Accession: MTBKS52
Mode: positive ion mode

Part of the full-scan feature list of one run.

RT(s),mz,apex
1045,604.584,7.1e1
1045,562.534,6.5e1
1045,636.652,6.4e1
1045,602.571,5.4e1
1046,338.350,7.3e1
1046,664.677,5.6e1
1046,536.524,5.0e1
1046,608.614,8.3e1
1047,797.525,1.1e3
1047,792.574,3.1e2
1047,813.501,1.0e2
1047,691.414,7.7e1
1047,568.591,5.1e1
1047,865.516,5.0e1
1047,771.477,1.5e2
1047,806.580,5.7e1
1047,540.551,5.3e1
1047,800.543,5.0e1
1048,578.570,7.3e1
1048,610.634,6.3e1
1049,622.628,6.8e1
1049,554.577,5.2e1
1049,678.685,5.2e1
1049,638.656,5.5e1
1050,552.546,6.2e1
1050,576.546,5.6e1
1050,674.652,5.0e1
1050,650.657,6.0e1
1050,357.273,5.0e1
1051,662.657,6.0e1
1051,676.681,5.6e1
1052,620.612,7.9e1
1052,552.556,5.9e1
1052,648.644,7.0e1
1053,550.540,5.0e1
1053,636.651,6.9e1
1054,564.548,5.2e1
1055,550.532,6.2e1
1055,590.573,5.1e1
1057,467.109,7.5e1
1057,604.573,5.9e1
1057,158.969,5.0e1
1057,226.959,7.9e1
1058,265.969,5.9e1
1058,594.604,7.1e1
1059,636.653,7.1e1
1059,618.595,6.5e1
1059,578.569,6.8e1
1059,650.659,6.3e1
1060,622.627,8.7e1
1060,552.551,7.0e1
1060,660.640,5.9e1
1060,676.668,5.7e1
1061,664.660,5.6e1
1061,662.665,6.5e1
1061,554.569,6.4e1
1061,602.572,5.2e1
1062,620.616,7.5e1
1062,646.626,6.9e1
1062,577.548,5.3e1
1062,591.559,5.3e1
1062,606.599,7.9e1
1062,634.630,7.1e1
1062,579.565,5.6e1
1062,562.537,5.1e1
1063,592.580,6.8e1
1063,594.598,8.2e1
1063,608.608,7.8e1
1063,650.662,5.9e1
1063,644.612,5.2e1
1064,582.598,7.0e1
1064,632.618,6.4e1
1064,540.550,7.0e1
1064,618.604,6.2e1
1064,550.536,5.9e1
1064,607.606,5.3e1
1065,616.578,6.1e1
1065,576.552,6.0e1
1065,538.533,5.8e1
1065,662.661,5.7e1
1065,568.579,5.6e1
1065,554.567,5.4e1
1065,575.533,5.0e1
1066,578.567,7.1e1
1066,622.642,7.0e1
1066,564.551,6.9e1
1066,101.073,9.2e1
1066,568.590,6.3e1
1066,593.588,6.3e1
1066,616.587,5.9e1
1067,566.569,7.3e1
1067,660.655,5.8e1
1067,658.634,5.0e1
1067,144.984,4.4e2
1067,103.959,1.6e2
1069,453.790,6.4e2
1069,449.797,5.8e2
1069,486.828,4.8e2
1069,494.817,3.8e2
1069,527.854,1.9e2
1069,445.804,1.9e2
1069,484.836,1.2e2
1069,149.957,4.3e2
1069,151.956,2.7e2
1069,115.969,1.4e2
1069,300.896,1.0e2
1069,102.510,9.5e1
1069,190.986,8.7e1
1069,312.894,6.5e1
1069,117.966,5.9e1
1069,137.971,5.6e1
1070,182.971,2.8e2
1070,223.994,1.4e2
1070,243.890,1.2e2
1070,270.895,8.0e1
1070,284.914,7.0e1
1071,241.889,4.2e2
1071,270.891,1.0e2
1071,274.871,6.7e1
1072,154.987,1.3e2
1073,239.894,7.2e1
1073,254.921,6.6e1
1073,341.821,5.1e1
1074,172.963,1.1e2
1074,131.934,8.9e1
1075,158.964,4.8e2
1076,112.962,5.6e1
1076,171.999,6.0e1
1076,169.983,5.8e1
1077,110.020,2.1e2
1077,128.955,1.9e2
1077,182.988,1.9e2
1077,154.994,1.7e2
1077,111.982,1.2e2
1077,159.971,7.9e1
1078,453.792,6.4e1
1079,159.974,7.4e1
1079,147.972,6.4e1
1080,130.970,2.6e2
1081,408.795,7.4e1
1081,304.902,5.6e1
1083,113.963,5.9e2
1083,246.869,1.3e2
1085,114.970,6.6e1
1085,258.891,1.6e2
1085,159.973,6.4e1
1086,141.959,6.0e2
1086,246.866,1.7e2
1086,287.895,1.1e2
1086,363.800,7.4e1
1086,142.966,6.4e1
1088,111.974,6.8e1
1088,363.793,5.8e1
1089,246.869,1.7e2
1089,159.975,5.7e1
1092,139.969,6.5e1
1093,182.987,8.3e1
1121,143.966,5.1e1
1135,117.938,5.0e1
1163,145.939,5.6e1
